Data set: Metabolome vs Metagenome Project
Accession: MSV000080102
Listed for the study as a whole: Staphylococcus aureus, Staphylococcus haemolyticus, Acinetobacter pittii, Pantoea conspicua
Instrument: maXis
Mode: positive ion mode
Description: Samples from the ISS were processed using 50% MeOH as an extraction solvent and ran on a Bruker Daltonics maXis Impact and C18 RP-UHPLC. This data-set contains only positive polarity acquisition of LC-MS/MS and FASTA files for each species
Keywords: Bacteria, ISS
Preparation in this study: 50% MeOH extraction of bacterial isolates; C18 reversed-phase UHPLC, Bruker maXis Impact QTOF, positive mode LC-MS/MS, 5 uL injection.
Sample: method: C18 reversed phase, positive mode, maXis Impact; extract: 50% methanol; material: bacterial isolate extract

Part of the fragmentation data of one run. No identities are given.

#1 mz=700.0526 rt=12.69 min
BEGIN PEAKS
663.5539 60
642.0194 54
639.5170 47
621.4884 68
594.8130 50
583.4671 70
570.7650 49
556.4504 47
513.7097 59
504.3692 48
496.8787 51
474.0282 87
467.3695 82
466.3593 60
451.9801 47
447.3400 82
441.0078 52
438.8312 54
438.3418 100
435.6718 50
429.8323 50
409.3157 87
403.2992 72
389.2997 64
350.7738 50
175.1129 53
157.1217 50
90.9843 50
END PEAKS

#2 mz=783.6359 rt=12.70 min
BEGIN PEAKS
783.6343 100
773.9937 4
764.2680 4
751.3557 6
750.5710 4
747.0901 5
714.0627 4
713.5422 5
680.5524 4
679.5450 5
671.0278 4
612.4783 6
554.9527 5
532.1110 5
525.9194 6
496.8910 5
496.3979 7
495.3769 5
467.3627 8
438.3434 10
436.0197 4
426.3311 4
409.3111 10
389.2928 7
342.7654 5
157.1464 4
END PEAKS

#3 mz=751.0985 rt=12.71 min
BEGIN PEAKS
751.0951 100
748.0828 18
747.8430 18
747.5799 17
747.3293 22
733.0733 18
714.5588 16
711.0590 17
700.5539 15
700.0541 22
677.8721 18
625.1296 18
613.9761 17
583.4690 29
554.4434 21
544.0919 17
496.3850 39
490.0305 16
474.0341 18
468.3679 28
467.8609 26
467.1167 17
447.3479 16
438.3428 50
409.9772 15
409.3205 48
389.3062 19
377.2859 16
371.2707 16
358.2664 15
326.2517 16
292.2308 17
286.8993 16
131.1112 20
END PEAKS

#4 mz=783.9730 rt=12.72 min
BEGIN PEAKS
783.9764 100
779.1609 9
751.3460 6
750.6751 6
750.6094 10
739.6044 7
737.6036 7
736.0728 6
699.5264 6
679.5457 8
670.5608 8
641.5125 6
612.4825 6
583.9634 10
583.4705 8
582.9719 6
563.4492 7
554.4324 13
532.0861 7
525.9060 12
517.9062 6
467.8738 7
458.3607 6
438.3444 22
435.3247 6
415.9908 6
409.3102 11
391.3175 7
380.2950 11
351.2758 7
342.2630 7
337.2537 7
247.8616 7
244.1976 8
155.0993 8
117.1013 7
END PEAKS

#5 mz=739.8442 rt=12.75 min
BEGIN PEAKS
739.8392 100
737.0916 11
736.5945 24
736.3329 14
735.1492 12
703.3159 17
703.0523 12
700.6163 11
689.0535 11
629.5132 11
621.4871 12
620.5717 14
583.4687 13
582.0974 11
563.4556 15
554.9388 14
525.4364 13
508.4118 12
496.8884 13
496.3921 15
467.3755 32
459.6886 12
458.8962 11
454.6897 12
438.3389 19
409.3199 18
380.3024 17
379.2899 16
351.7667 11
351.2616 11
339.2420 11
293.2248 11
247.8549 11
228.8355 11
186.1448 12
177.1373 16
END PEAKS

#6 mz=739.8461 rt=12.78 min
BEGIN PEAKS
739.8435 100
737.6028 14
736.8434 17
736.5989 12
703.5587 14
684.1289 9
652.3505 9
641.5193 13
633.5034 11
611.5350 10
611.4809 12
583.9824 12
583.4658 14
574.9706 10
568.4393 8
562.4403 10
545.4371 17
544.8755 9
532.7344 9
525.9354 9
489.7130 10
473.7175 9
467.3503 9
447.3519 15
438.8488 9
438.3469 9
435.3342 10
380.7963 14
380.2900 23
351.2780 16
342.2566 12
322.7482 9
286.9048 9
217.0032 8
END PEAKS

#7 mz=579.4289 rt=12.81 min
BEGIN PEAKS
579.4299 100
577.5658 6
577.4515 14
531.3301 7
520.2210 7
444.3261 6
443.2849 7
442.2918 7
422.2299 6
414.3298 8
403.3719 6
399.1864 9
377.1754 8
374.2814 6
373.2866 20
373.2437 7
372.2534 9
347.2309 8
335.2699 6
333.1946 6
328.2705 7
327.2708 25
322.1362 7
307.0419 6
299.7492 9
299.2366 7
273.2006 7
272.1337 7
271.1867 6
253.0995 7
247.1321 6
237.0179 10
228.9975 8
213.0457 8
155.0512 6
117.0045 8
END PEAKS

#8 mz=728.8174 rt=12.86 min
BEGIN PEAKS
728.8126 100
726.9667 11
726.3096 14
725.8107 9
725.5620 22
725.3152 15
724.7845 10
724.0248 9
720.1357 10
714.5715 14
692.2613 21
670.5629 9
635.4957 9
621.4760 10
613.4615 15
612.4703 13
554.9232 14
541.7436 10
538.0620 15
532.0838 10
525.9059 9
505.3935 10
499.7118 9
468.7086 11
461.0190 10
435.3319 11
410.3022 9
409.3117 17
373.9276 10
351.7655 9
317.2282 9
287.8887 10
247.8594 11
228.8371 10
195.8260 9
166.1041 10
END PEAKS

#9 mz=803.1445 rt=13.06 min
BEGIN PEAKS
803.1387 100
801.3602 11
795.4559 12
787.2089 13
786.9691 14
765.4461 13
765.1771 13
737.4464 13
735.0569 12
717.4274 11
699.4283 11
671.4205 13
656.0977 11
641.3695 11
583.8525 13
583.3268 13
554.3342 12
547.2933 12
526.3067 17
521.7834 12
516.7961 13
497.2946 13
496.2783 12
468.2658 11
467.7646 31
467.2663 18
449.2521 12
438.7556 11
438.2478 24
419.0702 14
409.7268 15
352.1870 12
306.1666 15
228.8000 14
185.0946 12
119.0721 11
END PEAKS

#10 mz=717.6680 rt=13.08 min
BEGIN PEAKS
717.6741 100
716.1346 14
716.0920 17
715.2012 14
714.6664 25
714.4227 35
714.1678 16
714.0414 12
713.9257 12
699.9597 11
687.9106 15
681.4193 11
680.2730 13
672.7141 12
670.3887 14
612.8740 14
600.6702 11
554.3257 12
533.3206 12
504.2781 13
496.3040 12
495.2704 13
467.2560 13
454.9405 11
409.7479 13
396.8840 24
377.2067 13
357.8621 13
343.1940 15
330.2201 11
273.1590 17
264.1407 14
215.1152 12
175.1028 12
173.0816 11
117.0822 14
END PEAKS

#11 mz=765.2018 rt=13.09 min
BEGIN PEAKS
765.1947 100
758.4637 25
751.4561 18
737.4391 20
728.9285 37
728.6713 29
728.4329 25
701.0645 19
632.3699 19
615.0050 21
606.9127 18
586.3215 18
583.3521 19
574.3641 22
569.9944 18
554.8210 21
553.3552 21
525.8093 19
525.3242 27
512.9527 20
496.2821 26
495.2738 20
467.2689 29
439.7453 22
438.7527 19
438.2421 25
408.7368 27
389.2219 21
351.1924 35
273.1590 19
247.8084 19
225.7899 20
215.1258 18
186.1116 19
154.0774 21
139.0603 19
END PEAKS

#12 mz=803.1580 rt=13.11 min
BEGIN PEAKS
803.1525 100
801.4812 8
801.3795 14
796.4962 12
781.9684 8
777.9490 7
767.7366 8
765.9530 7
765.6977 13
765.1776 7
764.9486 10
737.4288 8
703.1643 13
620.4278 8
612.3628 7
554.8302 9
554.3109 17
553.3018 10
525.3179 12
516.3148 10
493.2928 8
489.7715 8
448.2641 12
438.7487 7
438.2635 11
409.6959 8
409.2347 12
408.7268 7
377.2163 8
371.2079 9
273.1702 8
263.1092 7
244.1463 11
216.9921 8
216.1526 8
157.0907 8
END PEAKS

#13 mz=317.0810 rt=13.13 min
BEGIN PEAKS
317.0808 100
315.1391 25
290.7244 9
278.1003 9
273.0812 9
269.8433 13
269.1569 12
263.0833 12
258.1958 9
252.8355 9
249.8260 14
246.9376 11
237.0798 9
233.8234 13
222.8119 11
217.0840 10
213.8103 12
210.8097 11
209.0844 14
181.0081 12
180.9520 13
178.9414 9
176.9897 9
165.0339 9
157.7988 9
157.0755 9
153.9174 24
151.9220 19
135.9354 14
135.9101 9
135.0608 12
133.9128 43
130.9505 14
92.8952 11
90.9646 12
46.9857 9
END PEAKS

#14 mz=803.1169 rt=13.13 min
BEGIN PEAKS
803.1157 100
801.4661 10
800.3972 9
765.9589 9
765.1949 8
764.9310 12
763.8099 12
747.0699 8
738.3860 9
736.2054 8
717.4652 10
717.3800 8
667.6978 8
554.7905 10
525.2769 14
524.9477 8
523.3503 12
517.9438 9
516.2689 9
514.5204 8
496.7314 10
496.2583 8
474.2511 8
467.7600 14
467.2527 8
466.9377 8
438.7285 9
438.2302 8
409.2107 9
380.1985 8
377.2015 8
322.1496 10
273.1461 8
255.0243 8
175.1106 8
87.0323 9
END PEAKS

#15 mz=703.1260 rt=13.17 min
BEGIN PEAKS
703.1205 100
701.5417 30
689.1193 27
687.1587 34
670.7966 38
629.8184 34
618.9853 28
611.3239 31
607.0261 42
605.3279 38
583.9716 32
552.2732 30
541.6183 28
509.2575 28
505.2744 27
489.5821 32
438.2211 45
437.7279 35
429.0956 27
393.8583 36
392.4709 39
388.1942 29
377.8579 32
373.1855 27
371.8466 31
368.1721 35
339.1694 36
305.8253 31
305.1053 32
215.1092 31
199.0563 27
175.1167 33
162.9753 34
132.0797 39
131.0651 29
115.0556 27
END PEAKS

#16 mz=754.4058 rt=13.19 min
BEGIN PEAKS
754.4048 100
751.1589 19
750.9955 20
747.1980 17
740.1564 18
739.3941 18
717.6315 17
717.3719 13
712.5623 13
625.7590 19
612.8432 19
594.9990 15
562.6117 14
554.3008 13
525.7844 28
525.2649 14
518.6074 14
503.8971 14
493.2626 16
458.7299 13
454.9019 13
438.2252 26
409.7125 14
409.2101 15
394.2559 16
390.1971 13
377.1888 14
321.1468 14
306.1649 14
208.0818 13
168.0920 13
147.0749 13
144.0674 17
127.0667 14
124.0708 13
END PEAKS

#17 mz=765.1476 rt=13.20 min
BEGIN PEAKS
765.1522 100
762.6429 13
762.3981 27
762.1446 13
761.8636 13
761.6531 16
754.7203 13
732.1473 13
728.3871 18
717.6226 15
703.4175 13
679.3806 17
603.9842 15
582.3304 15
528.6108 12
468.2446 13
467.9091 13
467.2440 13
463.2255 13
459.2340 12
447.2205 16
438.7192 20
438.2186 35
416.7312 14
415.8957 13
409.2018 16
400.2098 15
396.8751 13
380.1926 19
377.1870 13
351.1718 13
331.1719 13
267.1404 13
109.0437 13
89.0507 18
END PEAKS

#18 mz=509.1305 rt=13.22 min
BEGIN PEAKS
507.2586 22
469.7426 16
441.1499 13
421.8434 13
393.0945 13
374.2010 19
373.1736 19
365.0826 15
352.3058 13
343.1799 17
329.1817 13
328.1816 46
327.1791 100
325.1663 14
323.9981 13
315.1466 13
300.0902 12
284.2626 16
283.2222 17
267.1079 17
257.2275 12
256.2227 21
239.1551 12
232.0644 12
215.0348 13
204.1207 13
204.0383 13
199.0015 19
197.0491 13
184.9493 12
166.9363 14
160.8797 15
136.0396 12
132.9506 15
130.9344 15
90.9648 23
END PEAKS

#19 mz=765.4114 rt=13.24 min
BEGIN PEAKS
765.4116 100
762.4216 20
762.1561 21
761.6585 36
761.5361 17
757.4002 18
750.6428 19
750.3977 19
737.4190 23
732.1362 21
728.6279 22
728.3510 17
717.4003 19
713.8854 18
695.8946 18
604.3167 18
583.8234 18
583.3179 20
562.6410 17
554.2965 23
512.9473 17
493.2679 19
467.3280 20
463.2487 19
438.2241 29
429.7092 21
427.3719 20
380.6885 17
380.1873 19
377.1933 21
351.6926 23
273.1498 20
220.9834 19
175.1206 17
143.0459 19
131.0731 27
END PEAKS

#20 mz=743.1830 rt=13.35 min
BEGIN PEAKS
743.1902 100
741.1680 18
740.1760 32
740.0645 13
739.6914 12
739.4232 12
739.1995 13
718.1494 14
706.9241 19
706.8846 18
663.0537 12
641.3723 22
609.3624 15
583.3304 12
554.3219 13
551.3228 15
531.9714 12
524.2815 13
503.2749 14
497.2923 12
496.2789 18
480.2850 14
474.9502 13
471.1024 13
438.7575 13
409.2217 20
400.2256 13
396.8786 13
380.2227 19
379.1962 14
377.2092 12
298.3266 14
244.1474 12
233.1565 13
162.9850 12
124.0763 14
END PEAKS

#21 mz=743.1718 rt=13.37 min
BEGIN PEAKS
743.1791 100
740.9533 20
739.9225 41
739.6621 25
737.4177 25
729.1772 20
727.2461 24
718.0071 20
717.2509 19
710.7071 21
707.1716 25
669.8755 22
640.3626 31
551.5519 20
543.0650 20
527.6392 19
526.2885 20
517.9590 21
496.2707 34
468.9416 22
454.9203 19
447.2486 23
431.8920 20
411.2416 19
409.2223 26
377.1927 20
373.1884 21
307.1665 22
273.1578 19
262.1114 19
211.1216 27
197.1055 20
186.1075 22
157.0824 20
153.0845 20
87.0347 20
END PEAKS

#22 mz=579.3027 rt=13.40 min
BEGIN PEAKS
579.3034 100
577.3397 12
577.2432 9
576.3712 6
547.2430 7
535.2331 8
531.2762 9
520.2188 8
505.1142 8
504.0069 7
489.2116 9
449.0965 6
378.0844 9
374.2175 8
373.2260 16
373.1935 18
359.1446 7
351.0946 8
349.2904 12
341.1760 7
331.1245 10
328.2001 19
327.1999 13
326.1899 10
325.1005 7
313.1868 10
307.9287 8
287.1056 8
277.0402 8
271.1320 8
245.0597 8
227.0018 9
177.0376 9
141.0555 7
127.0193 7
90.9688 8
END PEAKS

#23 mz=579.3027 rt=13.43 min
BEGIN PEAKS
579.2980 100
577.2263 12
533.2335 9
513.0474 9
493.2199 9
445.0649 11
443.2300 9
441.1942 10
441.0857 8
430.1288 8
421.0659 9
401.1169 8
398.2476 10
392.1147 9
371.1851 13
361.1546 8
360.1467 13
359.1854 9
352.1600 8
345.1745 10
343.1702 11
335.1221 8
329.0400 10
327.1968 24
325.1429 12
325.1107 11
311.0966 9
302.0163 8
288.1299 12
279.0683 11
216.0493 14
210.0059 9
206.9692 8
199.0448 10
198.9859 9
111.0294 19
END PEAKS

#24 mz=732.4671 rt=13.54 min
BEGIN PEAKS
732.4714 100
730.0987 20
729.4802 29
729.2180 37
728.9689 24
728.7123 62
728.2936 19
717.7436 23
717.4933 21
698.9724 21
696.2159 23
692.9520 26
683.3205 21
678.4135 22
636.8863 20
609.3624 20
583.8817 41
554.3425 22
532.6702 22
531.9777 18
525.8242 20
497.9552 19
475.2811 21
467.2906 29
466.7947 19
454.9270 27
447.2766 30
438.9286 20
438.7646 23
406.9083 26
390.9008 19
352.6903 20
351.2023 22
338.0176 27
177.1129 24
133.0830 20
END PEAKS

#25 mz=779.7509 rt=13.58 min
BEGIN PEAKS
779.7460 100
776.7611 32
776.4902 24
768.7324 23
765.5115 22
761.4962 22
743.7830 22
743.6041 23
743.4975 22
743.4670 36
743.2393 38
641.9017 21
624.7130 23
600.0489 21
542.0093 30
527.0041 22
516.8346 32
509.9830 24
496.8454 22
496.3065 37
467.3005 27
455.2987 23
438.2777 22
437.1963 20
425.9308 25
396.9238 24
351.2178 20
341.0379 21
327.2197 26
322.1902 21
267.8332 23
221.1440 21
186.1283 22
173.1155 20
117.0833 41
99.0792 23
END PEAKS

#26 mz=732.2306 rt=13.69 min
BEGIN PEAKS
732.2342 100
729.9770 13
729.8762 13
729.2204 26
728.9685 21
728.7151 12
728.4776 14
717.9622 23
699.9426 15
661.9792 15
656.4058 12
648.4239 12
642.4040 13
614.3900 15
612.4108 19
604.8778 12
583.8848 12
525.3415 26
474.3076 13
467.9992 13
464.9380 11
448.0305 14
438.2939 13
415.7464 12
409.2595 17
380.7522 13
380.2359 19
352.2241 13
323.0778 11
280.8495 12
247.8228 13
228.8109 12
186.1212 14
153.0947 12
109.0701 12
72.1005 12
END PEAKS

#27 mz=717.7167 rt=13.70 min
BEGIN PEAKS
717.7153 100
684.7166 17
657.7408 17
628.3918 24
619.3767 17
612.4084 21
599.8915 18
599.3512 18
562.6990 18
554.8604 18
536.6801 17
525.3436 32
512.9730 17
512.6938 25
502.3088 18
496.8393 18
489.8234 17
469.9537 17
467.2965 29
458.7861 17
445.2703 19
441.2816 23
426.2631 21
415.9207 34
406.2396 21
380.2469 19
378.2361 22
367.2064 18
362.8804 17
351.2101 22
278.9637 18
267.1714 18
248.9808 17
239.0905 21
116.0803 17
END PEAKS

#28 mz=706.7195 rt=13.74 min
BEGIN PEAKS
706.7195 100
704.6724 24
695.9030 20
681.6862 22
666.4249 20
612.4260 18
569.3117 23
523.6607 19
515.6534 27
511.8390 18
496.8283 19
496.3100 19
493.3252 35
490.3034 23
467.3736 19
410.7813 19
392.9059 19
380.7545 19
380.2437 20
366.2283 19
362.0300 28
336.2085 19
314.6923 17
244.1614 30
209.1247 24
157.1049 18
END PEAKS

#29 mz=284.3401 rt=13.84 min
BEGIN PEAKS
284.3393 100
263.0904 9
245.8853 10
244.0402 9
240.8863 10
238.8859 8
235.9104 9
230.8851 8
228.9032 17
228.1165 7
227.0638 8
222.8664 8
220.8768 16
215.8985 15
213.1013 8
212.8892 9
210.8914 24
203.1786 7
203.0482 8
202.8743 16
192.8821 22
188.0668 7
182.1062 8
180.0277 9
176.8687 8
175.8643 8
174.8759 9
174.0211 7
142.1610 15
140.8994 8
119.0870 8
118.9764 9
116.9711 8
107.0526 9
100.1137 16
91.9546 10
END PEAKS

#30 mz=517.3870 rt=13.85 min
BEGIN PEAKS
517.3880 100
515.4084 14
515.3725 18
508.3542 5
469.8615 4
469.3790 7
449.1988 5
413.1856 5
399.8128 5
397.2752 5
384.1707 6
367.7550 6
343.1127 6
339.1729 5
315.1993 6
313.1349 5
311.9224 5
298.3524 4
283.2812 4
270.8729 5
261.1817 5
255.2425 6
247.0900 4
247.0650 5
245.0848 4
236.0692 5
231.0201 5
221.0058 4
213.0142 7
195.1440 5
182.0820 5
175.9988 5
142.0557 6
133.0043 5
106.9580 5
101.0727 7
END PEAKS
